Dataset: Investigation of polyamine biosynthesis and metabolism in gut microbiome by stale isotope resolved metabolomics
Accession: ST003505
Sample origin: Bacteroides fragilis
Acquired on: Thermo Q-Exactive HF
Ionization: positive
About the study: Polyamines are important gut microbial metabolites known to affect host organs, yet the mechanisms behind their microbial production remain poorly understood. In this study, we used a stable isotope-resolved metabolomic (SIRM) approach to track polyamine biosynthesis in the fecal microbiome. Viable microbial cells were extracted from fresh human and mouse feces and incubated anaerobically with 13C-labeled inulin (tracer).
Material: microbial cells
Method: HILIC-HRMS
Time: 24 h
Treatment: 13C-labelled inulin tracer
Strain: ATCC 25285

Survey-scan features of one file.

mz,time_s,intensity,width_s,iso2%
306.1656,250,6.5e5,12,-
330.1655,250,5.9e5,10,-
128.0706,250,4.1e5,8,-
234.1334,250,3.4e5,10,-
374.2281,250,3.3e5,10,-
314.1705,250,2.8e5,11,-
103.0545,250,2.3e6,12,-
359.1919,250,1.2e6,13,-
149.0596,250,9.6e5,10,-
168.0930,250,9.6e5,8,-
554.2931,250,9.0e5,7,-
107.0494,250,7.1e5,11,-
166.0742,250,6.3e5,8,-
331.1640,250,5.5e5,5,-
310.1282,250,5.4e5,7,-
499.2508,250,4.7e5,10,-
277.1180,250,4.6e5,11,-
374.2031,250,4.4e5,11,-
586.3202,250,3.6e5,5,-
437.2016,250,3.4e5,8,-
748.3685,250,2.6e5,9,-
351.1758,251,1.6e6,10,-
475.2214,251,1.1e6,7,-
165.9383,251,8.7e5,4,-
527.2818,251,8.3e5,8,-
571.2533,251,8.0e5,9,-
392.1811,251,7.2e5,15,-
524.2462,251,6.1e5,10,-
481.2282,251,5.2e5,7,-
340.1862,251,4.5e5,11,-
545.2926,251,3.9e5,5,-
654.3444,251,3.8e5,7,-
325.1474,251,2.8e5,8,-
165.9624,252,8.7e5,4,-
215.1025,252,7.7e5,17,-
417.2336,252,4.7e5,14,-
585.3239,252,3.5e5,7,-
384.2065,252,3.2e5,7,-
170.0810,252,2.8e5,13,-
166.2076,252,1.3e6,4,-
190.0861,252,1.0e6,12,-
229.0640,252,7.9e5,11,-
457.2403,252,5.9e5,11,-
197.0919,252,3.9e5,11,-
217.0639,252,3.2e5,11,-
558.2878,252,2.9e5,7,-
447.1577,252,2.8e5,4,-
193.0641,252,2.7e5,7,-
326.1709,252,2.6e5,9,-
366.1655,253,1.5e6,10,-
276.1438,253,1.2e6,10,-
381.1865,253,8.8e5,13,-
360.2122,253,8.6e5,10,-
220.1177,253,7.5e5,11,-
293.1128,253,7.4e5,12,-
372.1874,253,6.8e5,16,-
569.2920,253,6.6e5,10,-
357.1764,253,6.3e5,11,-
538.2498,253,6.2e5,9,-
316.1499,253,6.1e5,10,-
429.2340,253,5.9e5,10,-
146.0810,253,5.9e5,16,-
491.2495,253,5.6e5,8,-
576.3023,253,5.4e5,10,-
343.1607,253,4.1e5,9,-
443.2245,253,3.7e5,10,-
370.1909,253,3.4e5,10,-
158.0811,253,3.4e5,15,-
405.1973,253,3.2e5,14,-
571.3076,253,3.1e5,8,-
441.2335,253,3.1e5,17,-
411.1984,253,2.8e5,6,-
555.2442,253,2.5e5,4,-
302.1706,253,2.1e6,14,11
303.1658,253,1.6e6,13,-
227.1025,253,1.4e6,17,-
472.2397,253,1.4e6,10,-
312.1661,253,8.7e5,11,-
315.1656,253,7.9e5,14,-
229.0401,253,7.8e5,8,-
304.8714,253,6.6e5,5,-
345.1761,253,4.6e5,16,-
269.1242,253,4.6e5,15,-
612.2980,253,4.5e5,9,-
487.2511,253,3.3e5,12,-
550.2500,253,3.2e5,12,-
402.1979,253,3.2e5,13,-
202.0901,253,2.6e5,8,-
387.1868,253,2.5e5,11,-
166.0956,254,1.4e6,12,-
604.2968,254,7.5e5,10,-
213.0868,254,2.5e5,19,-
230.0480,255,1.1e6,9,-
333.1756,255,5.7e5,13,-
446.2240,255,5.7e5,10,-
408.1971,255,5.3e5,14,-
473.2364,255,4.8e5,11,-
342.1766,255,2.5e5,9,-
201.0868,255,2.7e6,10,-
253.1292,255,2.4e6,14,-
582.2871,255,7.2e5,15,-
337.1600,255,3.9e5,19,-
416.2134,255,3.6e5,15,-
499.2145,255,3.3e5,11,-
168.0766,255,2.8e5,16,-
374.1731,255,2.6e5,13,-
390.1975,256,7.9e5,10,-
374.6882,256,5.4e5,13,-
504.2633,256,4.2e5,14,-
474.2556,256,4.0e5,13,-
367.1707,256,3.9e5,17,-
403.2181,256,3.7e5,16,-
284.1238,256,3.2e5,11,-
327.1548,256,3.1e5,16,-
317.1339,256,3.1e5,10,-
369.1876,256,1.7e6,12,-
262.1395,256,8.2e5,16,-
346.1969,256,8.2e5,12,-
543.2768,256,4.1e5,13,-
355.1607,256,3.9e5,14,-
278.1134,256,3.5e5,18,-
129.1023,256,3.3e5,10,-
364.1613,256,3.2e5,8,-
460.2396,256,3.0e5,12,-
377.1453,256,2.6e5,13,-
605.2989,256,2.5e5,11,-
232.1290,257,2.6e6,13,-
373.1712,257,1.4e6,11,-
431.2250,257,6.1e5,11,-
219.0973,257,5.5e5,14,-
225.0981,257,5.0e5,12,-
396.1760,257,4.8e5,13,-
433.2285,257,4.5e5,15,-
132.0655,257,4.3e5,19,-
312.1294,257,4.0e5,11,-
570.2886,257,3.5e5,29,-
272.1238,258,4.5e5,16,-
239.1024,258,3.3e5,10,-
292.1499,258,3.1e5,11,-
424.1708,258,3.1e5,11,-
417.1974,258,3.1e5,16,-
312.1107,258,9.9e5,18,-
401.2025,258,2.7e5,15,-
301.1294,259,1.0e6,16,-
274.1393,259,6.1e5,24,-
224.0584,259,4.3e5,8,-
185.0974,259,3.7e5,7,-
372.1759,259,3.6e5,17,-
469.2038,259,3.1e5,12,-
283.1286,259,2.7e5,14,-
231.0974,259,1.7e6,11,-
332.1812,259,1.3e6,22,-
301.1502,259,1.1e6,22,-
221.0917,259,6.6e5,13,-
700.3502,259,4.4e5,13,-
228.0977,259,4.3e5,16,-
348.6744,259,4.2e5,13,-
302.1336,259,3.6e5,16,-
113.0348,259,2.7e5,9,-
389.2025,260,4.1e5,35,-
120.0657,260,3.0e5,14,-
162.0760,261,1.8e6,14,-
144.0655,261,1.5e6,14,-
314.1342,261,2.6e5,14,-
186.0873,261,1.2e6,14,-
280.1383,261,1.0e6,33,-
319.1606,261,5.4e5,17,-
445.1926,261,3.7e5,11,-
358.1968,261,3.6e5,16,-
419.2131,261,3.4e5,21,-
545.2732,261,2.9e5,23,-
413.1911,261,2.5e5,15,-
190.1072,262,6.3e5,39,-
84.0449,262,5.8e5,7,-
230.1023,262,2.5e6,15,-
362.1918,262,4.1e5,16,-
198.0872,263,7.2e5,18,-
115.0867,263,6.8e5,10,-
248.1127,263,6.1e5,16,-
102.0553,263,4.6e5,13,-
259.0923,264,3.0e6,13,-
191.1025,264,1.3e6,19,-
255.1085,264,4.2e5,23,-
257.1129,265,2.6e5,25,-
544.7716,266,4.6e5,17,-
131.0492,266,2.9e5,5,-
155.0450,266,2.6e5,24,-
114.0664,267,2.8e6,5,-
455.2122,267,1.1e6,20,-
355.3678,267,7.8e5,69,-
171.0763,267,6.3e5,21,-
72.0814,267,4.7e5,28,-
260.0957,267,3.3e5,13,-
414.1978,267,3.2e5,19,-
352.1498,267,3.1e5,25,-
228.0323,267,3.1e5,14,-
467.3839,267,1.1e6,15,-
200.1028,267,9.7e5,14,-
295.1286,267,7.3e5,22,-
207.0876,267,6.5e5,13,-
